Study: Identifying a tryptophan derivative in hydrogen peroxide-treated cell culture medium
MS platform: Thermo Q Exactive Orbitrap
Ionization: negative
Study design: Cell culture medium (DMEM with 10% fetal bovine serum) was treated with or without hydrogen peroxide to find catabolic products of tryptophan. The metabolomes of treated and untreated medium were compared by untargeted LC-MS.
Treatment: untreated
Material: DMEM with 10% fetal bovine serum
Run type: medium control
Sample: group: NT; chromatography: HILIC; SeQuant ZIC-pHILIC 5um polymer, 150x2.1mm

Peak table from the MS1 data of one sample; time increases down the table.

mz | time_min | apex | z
67.6435 | 13.17 | 2.2e4 | -
135.0553 | 13.17 | 2.2e4 | -
174.0666 | 13.17 | 2.2e4 | -
135.0301 | 13.17 | 2.2e4 | -
185.0824 | 13.17 | 2.1e4 | -
179.0116 | 13.19 | 1.2e5 | -
241.0178 | 13.19 | 9.3e4 | 1
81.0447 | 13.19 | 9.0e4 | -
277.0331 | 13.19 | 7.8e4 | -
68.0130 | 13.19 | 6.2e4 | -
111.0553 | 13.19 | 4.4e4 | -
317.0002 | 13.19 | 3.6e4 | -
97.0396 | 13.19 | 3.3e4 | -
125.0346 | 13.19 | 2.8e4 | -
161.0083 | 13.19 | 2.6e4 | -
152.0456 | 13.19 | 2.3e4 | -
69.0083 | 13.19 | 2.2e4 | -
166.0613 | 13.19 | 2.2e4 | -
221.0119 | 13.21 | 1.1e5 | -
299.0150 | 13.21 | 4.7e4 | -
93.0178 | 13.23 | 5.4e4 | -
91.0051 | 13.23 | 2.5e4 | -
289.1156 | 13.26 | 2.6e4 | -
209.9337 | 13.26 | 2.3e4 | -
152.9854 | 13.28 | 8.1e4 | -
157.0511 | 13.28 | 6.4e4 | -
210.9312 | 13.30 | 7.9e4 | -
272.0001 | 13.33 | 6.2e4 | -
159.0669 | 13.33 | 3.7e4 | -
174.9541 | 13.35 | 8.7e4 | -
152.9702 | 13.35 | 4.4e4 | -
286.9121 | 13.35 | 4.2e4 | -
157.0512 | 13.35 | 3.5e4 | -
246.9298 | 13.35 | 2.2e4 | -
188.9537 | 13.35 | 2.1e4 | -
276.0071 | 13.35 | 2.1e4 | -
94.9626 | 13.37 | 5.9e4 | -
181.0135 | 13.37 | 4.8e4 | -
222.9145 | 13.40 | 3.4e4 | -
313.9312 | 13.42 | 6.9e4 | -
180.9574 | 13.42 | 6.3e4 | -
94.9960 | 13.42 | 5.5e4 | -
134.9721 | 13.42 | 3.0e4 | -
172.9760 | 13.42 | 2.1e4 | -
91.0389 | 13.47 | 7.0e4 | -
307.1512 | 13.47 | 4.9e4 | 1
171.0670 | 13.47 | 2.9e4 | -
145.0510 | 13.49 | 9.5e4 | -
94.9966 | 13.49 | 5.2e4 | -
94.9631 | 13.49 | 5.2e4 | -
429.0881 | 13.54 | 9.0e4 | -
427.0754 | 13.54 | 4.7e4 | -
430.0850 | 13.57 | 1.2e5 | -
145.0511 | 13.57 | 9.3e4 | -
171.0670 | 13.57 | 2.8e4 | -
448.0602 | 13.57 | 2.3e4 | -
241.0117 | 13.59 | 1.4e5 | 1
219.5622 | 13.61 | 8.7e4 | 2
199.9687 | 13.66 | 5.7e4 | -
94.9967 | 13.66 | 4.7e4 | -
136.8622 | 13.66 | 2.2e4 | -
203.9759 | 13.68 | 2.1e4 | -
94.9960 | 13.71 | 5.5e4 | -
136.9611 | 13.73 | 2.9e4 | -
194.9053 | 13.75 | 5.4e4 | -
158.9432 | 13.75 | 4.7e4 | -
194.9393 | 13.75 | 4.0e4 | -
118.9505 | 13.75 | 3.6e4 | -
216.9281 | 13.75 | 2.9e4 | -
152.9262 | 13.78 | 5.0e4 | -
196.9283 | 13.78 | 3.5e4 | -
174.9540 | 13.80 | 7.7e4 | -
176.9413 | 13.82 | 5.4e4 | 1
194.9459 | 13.82 | 3.1e4 | -
289.0810 | 13.84 | 2.1e5 | -
288.0839 | 13.84 | 1.6e5 | 1
174.9462 | 13.84 | 1.4e5 | -
136.9486 | 13.84 | 8.3e4 | -
192.9190 | 13.84 | 3.5e4 | -
149.0082 | 13.89 | 2.9e4 | -
339.0636 | 13.91 | 1.7e5 | 1
338.0668 | 13.91 | 1.2e5 | 1
252.9242 | 13.94 | 5.1e4 | -
170.9961 | 13.94 | 4.9e4 | -
289.0682 | 13.94 | 3.5e4 | -
139.0061 | 13.94 | 3.0e4 | -
270.9255 | 13.96 | 1.6e5 | -
348.9029 | 13.96 | 5.6e4 | -
94.9625 | 13.96 | 5.5e4 | -
216.9186 | 13.96 | 3.7e4 | -
158.9337 | 13.96 | 2.9e4 | -
236.0232 | 13.98 | 7.3e4 | -
216.9090 | 13.98 | 6.9e4 | -
139.0391 | 14.00 | 2.1e4 | -
91.0390 | 14.05 | 7.9e4 | -
353.0049 | 14.05 | 2.4e4 | -
168.9804 | 14.07 | 8.5e4 | -
634.1257 | 14.07 | 8.4e4 | -
678.0527 | 14.07 | 4.9e4 | 1
633.1288 | 14.07 | 3.4e4 | -
